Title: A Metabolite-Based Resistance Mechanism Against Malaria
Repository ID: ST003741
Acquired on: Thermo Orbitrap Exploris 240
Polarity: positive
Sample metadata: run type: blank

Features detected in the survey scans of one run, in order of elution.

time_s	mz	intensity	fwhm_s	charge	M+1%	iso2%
755	266.938	1.1e4	17	-	-	-
755	330.227	9.5e3	34	-	-	-
756	394.342	1.6e4	50	-	-	-
756	409.371	1.1e4	48	-	-	-
756	252.144	1.0e4	7	-	-	-
756	797.052	9.8e3	7	-	-	-
757	282.905	1.3e4	109	-	-	-
757	382.279	1.3e4	48	-	-	-
757	227.175	1.0e4	23	-	-	-
757	181.170	9.9e3	9	-	-	-
757	202.998	9.5e3	20	-	-	-
758	129.138	9.4e3	11	-	-	-
759	173.117	1.3e4	118	-	-	-
759	314.943	1.2e4	157	-	-	-
759	200.164	1.0e4	18	-	-	-
760	852.472	1.1e4	10	-	-	-
760	268.175	9.8e3	33	-	-	-
760	112.050	9.8e3	17	-	-	-
760	335.909	9.8e3	29	-	-	-
760	348.238	9.6e3	27	-	-	-
763	185.988	4.0e4	40	-	-	-
763	172.169	1.2e4	117	-	-	-
763	318.227	1.2e4	63	-	-	-
763	173.107	1.1e4	21	-	-	-
763	377.228	1.0e4	5	-	-	-
764	153.138	1.1e4	7	-	-	-
764	245.114	9.9e3	15	-	-	-
765	628.498	1.1e4	22	-	-	-
765	163.965	9.7e3	17	-	-	-
765	117.138	5.5e4	135	-	-	-
765	195.185	1.0e4	71	-	-	-
765	276.195	9.4e3	26	-	-	-
766	316.211	1.3e4	253	-	-	-
766	286.237	1.2e4	37	-	-	-
767	709.514	2.0e4	256	-	-	-
767	395.355	1.4e4	111	-	-	-
767	103.131	1.1e4	28	-	-	-
767	187.107	1.0e4	30	-	-	-
767	358.207	9.8e3	8	-	-	-
768	109.076	1.4e4	105	-	-	-
768	73.084	1.0e4	8	-	-	-
768	288.180	1.0e4	13	-	-	-
768	221.114	9.4e3	60	-	-	-
769	79.990	1.3e4	42	-	-	-
769	502.347	1.1e4	6	-	-	-
769	266.938	9.7e3	28	-	-	-
770	295.211	1.6e4	288	-	-	-
770	248.143	1.1e4	5	-	-	-
770	453.397	1.0e4	26	-	-	-
770	126.989	9.8e3	6	-	-	-
770	644.494	9.5e3	14	-	-	-
771	354.284	1.1e4	50	-	-	-
771	74.088	1.1e4	5	-	-	-
772	329.005	9.6e3	15	-	-	-
773	307.891	1.7e4	39	-	-	-
775	96.081	1.2e4	77	-	-	-
775	185.128	1.2e4	30	-	-	-
776	314.180	1.4e4	76	-	-	-
776	301.875	1.3e4	90	-	-	-
776	139.086	1.1e4	59	-	-	-
776	324.883	9.9e3	6	-	-	-
776	84.064	9.7e3	10	-	-	-
776	332.318	9.3e3	15	-	-	-
777	227.127	1.1e4	29	-	-	-
777	126.989	9.6e3	13	-	-	-
778	74.098	3.6e4	4	-	-	-
778	255.944	2.0e4	260	-	-	-
778	377.228	1.2e4	79	-	-	-
778	163.123	1.0e4	12	-	-	-
779	207.159	1.1e4	71	-	-	-
779	144.102	9.8e3	21	-	-	-
780	852.138	1.4e4	8	-	-	-
780	214.180	1.2e4	68	-	-	-
780	142.122	1.1e4	46	-	-	-
781	644.493	1.1e4	20	-	-	-
782	145.097	3.0e4	29	-	-	-
782	156.113	1.4e4	48	-	-	-
782	120.102	1.2e4	91	-	-	-
782	62.060	1.2e4	27	-	-	-
783	272.233	2.9e4	397	-	-	-
783	226.130	2.1e4	104	-	-	-
783	341.243	1.5e4	333	-	-	-
783	182.981	1.5e4	72	-	-	-
783	134.130	1.4e4	4	-	-	-
783	144.065	9.6e3	19	-	-	-
784	182.136	6.4e4	6	-	-	-
784	225.103	6.0e4	6	-	-	-
784	146.165	5.1e4	6	-	-	-
784	175.119	3.3e4	6	-	-	-
784	219.095	3.2e4	7	-	-	-
784	263.082	3.1e4	4	-	-	-
784	283.064	3.0e4	6	-	-	-
784	284.062	3.0e4	6	-	-	-
784	279.083	2.8e4	6	-	-	-
784	306.043	2.7e4	6	-	-	-
784	183.143	2.4e4	5	-	-	-
784	306.118	2.0e4	6	-	-	-
784	418.188	1.7e4	4	-	-	-
784	164.112	1.7e4	6	-	-	-
784	287.073	1.7e4	6	-	-	-
784	305.046	1.6e4	6	-	-	-
784	280.056	1.6e4	6	-	-	-
784	117.103	1.5e4	4	-	-	-
784	426.306	1.4e4	258	-	-	-
784	331.118	1.2e4	123	-	-	-
784	352.245	1.1e4	24	-	-	-
784	312.238	1.0e4	13	-	-	-
784	112.050	9.6e3	18	-	-	-
785	374.301	7.3e4	394	-	-	-
785	265.091	3.0e4	6	-	-	-
785	241.077	2.0e4	7	-	-	-
785	185.110	1.5e4	6	-	-	-
785	172.115	1.3e4	100	-	-	-
785	332.206	1.1e4	35	-	-	-
785	103.131	1.1e4	25	-	-	-
785	135.114	1.0e4	6	-	-	-
785	174.112	1.0e4	29	-	-	-
786	388.316	2.9e4	18	-	-	-
786	296.015	1.4e4	6	-	-	-
786	334.222	1.4e4	150	-	-	-
786	84.064	1.3e4	21	-	-	-
786	124.058	1.3e4	12	-	-	-
786	223.154	1.2e4	17	-	-	-
786	186.112	1.0e4	7	-	-	-
786	172.106	1.0e4	15	-	-	-
787	75.102	1.3e4	67	-	-	-
787	221.114	1.1e4	16	-	-	-
787	387.835	1.1e4	13	-	-	-
787	304.175	9.5e3	36	-	-	-
788	171.007	1.1e4	27	-	-	-
790	797.052	9.3e3	6	-	-	-
791	369.862	1.2e4	13	-	-	-
791	513.418	1.1e4	11	-	-	-
791	323.866	1.1e4	18	-	-	-
791	312.253	1.1e4	11	-	-	-
791	198.149	1.1e4	66	-	-	-
791	296.258	9.6e3	13	-	-	-
791	843.721	9.5e3	9	-	-	-
792	185.128	1.1e4	41	-	-	-
792	177.113	1.1e4	29	-	-	-
792	183.945	9.8e3	41	-	-	-
792	288.180	9.7e3	23	-	-	-
792	71.060	9.5e3	12	-	-	-
792	184.028	9.3e3	20	-	-	-
793	341.904	1.2e4	20	-	-	-
793	327.007	1.2e4	7	-	-	-
793	350.892	1.2e4	12	-	-	-
794	227.127	1.2e4	26	-	-	-
794	276.195	1.1e4	12	-	-	-
794	97.039	1.1e4	11	-	-	-
794	200.164	1.0e4	8	-	-	-
794	409.371	1.0e4	11	-	-	-
795	282.279	1.4e4	13	-	-	-
795	172.169	1.1e4	6	-	-	-
797	168.016	2.9e4	382	-	-	-
797	307.892	1.2e4	13	-	-	-
797	368.865	1.0e4	15	-	-	-
797	178.035	1.0e4	7	-	-	-
797	301.875	9.3e3	11	-	-	-
798	252.188	1.4e4	163	-	-	-
799	72.044	1.2e4	60	-	-	-
799	841.276	1.1e4	13	-	-	-
799	129.979	9.3e3	14	-	-	-
799	890.824	2.0e4	8	-	-	-
799	101.071	1.6e4	158	-	-	-
799	304.895	1.3e4	52	-	-	-
799	62.060	9.9e3	11	-	-	-
799	226.951	9.3e3	15	-	-	-
800	139.050	1.7e4	19	-	-	-
800	314.268	1.1e4	24	-	-	-
800	469.392	1.0e4	8	-	-	-
801	106.086	1.2e4	66	-	-	-
802	103.123	9.3e4	187	-	-	-
802	89.097	2.3e4	6	-	-	-
802	841.221	1.7e4	9	-	-	-
802	198.160	1.5e4	116	-	-	-
802	213.070	1.5e4	6	-	-	-
802	346.025	1.3e4	5	-	-	-
802	132.065	1.1e4	77	-	-	-
802	147.113	1.1e4	10	-	-	-
802	177.951	9.6e3	17	-	-	-
803	136.106	1.0e5	6	-	-	-
803	263.082	6.7e4	4	-	-	-
803	247.108	6.0e4	4	-	-	-
803	256.056	5.2e4	7	-	-	-
803	197.096	5.0e4	6	-	-	-
803	237.085	5.0e4	7	-	-	-
803	146.165	4.8e4	6	-	-	-
803	152.129	4.1e4	6	-	-	-
803	278.038	3.2e4	6	-	-	-
803	368.219	3.0e4	6	-	-	-
803	890.763	2.3e4	8	-	-	-
803	277.040	2.2e4	6	-	-	-
803	246.027	1.9e4	6	-	-	-
803	352.245	1.6e4	11	-	-	-
803	362.175	1.6e4	4	-	-	-
803	142.097	1.5e4	37	-	-	-
803	155.106	1.5e4	180	-	-	-
803	74.099	1.5e4	27	-	-	-
803	268.009	1.3e4	5	-	-	-
